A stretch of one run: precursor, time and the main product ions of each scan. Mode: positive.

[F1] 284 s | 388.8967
[237.0759 (I=100) 258.8535 (I=141) 281.8915 (I=104) 299.9010 (I=155) 316.8443 (I=175) 317.8528 (I=93) 331.3440 (I=99) 332.8615 (I=119) 334.8600 (I=149) 348.8912 (I=125) 366.2387 (I=111) 368.8837 (I=205) 369.0897 (I=102) 370.8841 (I=99) 372.2526 (I=140) 372.8857 (I=130) 387.2682 (I=102) 388.8916 (I=999)]

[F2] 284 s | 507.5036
[315.8481 (I=253) 329.8851 (I=215) 355.7516 (I=263) 360.3676 (I=192) 369.3822 (I=213) 369.8741 (I=207) 386.9812 (I=198) 390.8605 (I=207) 392.8238 (I=204) 412.8568 (I=215) 452.7916 (I=173) 464.2147 (I=230) 465.0166 (I=209) 474.4714 (I=301) 481.1420 (I=316) 488.8013 (I=183) 498.4955 (I=845) 507.4969 (I=999)]

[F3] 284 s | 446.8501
[234.9404 (I=331) 262.9167 (I=999) 271.9201 (I=359) 294.8312 (I=313) 300.3295 (I=440) 314.9183 (I=427) 323.3789 (I=472) 340.8872 (I=454) 353.3871 (I=540) 358.9056 (I=490) 392.8273 (I=263) 398.8698 (I=340) 401.8828 (I=559) 424.8299 (I=436) 428.8374 (I=577) 429.2921 (I=313) 429.8588 (I=318) 446.8514 (I=963)]

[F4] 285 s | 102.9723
[84.9608 (I=999) 88.0235 (I=376) 97.0312 (I=84) 102.9706 (I=146)]

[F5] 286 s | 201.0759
[164.9737 (I=94) 173.9302 (I=101) 182.9779 (I=92) 183.0014 (I=61) 193.9345 (I=88) 201.0733 (I=999)]

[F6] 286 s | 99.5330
[79.0198 (I=316) 80.9979 (I=86) 88.0239 (I=999) 88.0467 (I=122) 97.0292 (I=654)]

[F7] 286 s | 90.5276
[79.0184 (I=999) 88.0247 (I=759)]

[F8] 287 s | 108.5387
[88.5253 (I=648) 90.5249 (I=845) 97.5141 (I=999) 98.5124 (I=514) 99.6404 (I=82)]

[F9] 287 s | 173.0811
[115.9689 (I=65) 119.0817 (I=130) 130.0392 (I=89) 131.9421 (I=105) 133.9806 (I=338) 137.9728 (I=155) 144.9636 (I=104) 146.9574 (I=96) 148.0547 (I=117) 163.9640 (I=118) 173.0796 (I=999)]

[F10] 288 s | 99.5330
[79.0182 (I=631) 80.9944 (I=120) 82.0124 (I=145) 88.0237 (I=999) 89.0227 (I=159) 91.0292 (I=275) 97.0287 (I=314)]

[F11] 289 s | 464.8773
[278.8659 (I=293) 294.3634 (I=479) 323.8503 (I=304) 332.8657 (I=339) 351.8733 (I=342) 352.8705 (I=428) 368.8668 (I=374) 368.8965 (I=280) 374.8234 (I=581) 392.8313 (I=326) 410.8382 (I=469) 421.8470 (I=434) 428.8495 (I=614) 440.1665 (I=415) 446.8618 (I=999) 447.8520 (I=444) 448.8632 (I=519) 464.8742 (I=724)]

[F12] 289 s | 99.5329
[79.0167 (I=83) 80.9926 (I=255) 88.0218 (I=638) 97.0062 (I=366) 97.0291 (I=999)]

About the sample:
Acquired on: maXis
Run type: blank
Method: C18 reverse phase, ESI positive, maXis
Title: Shiseido skin samples
Tags: skin, beauty products
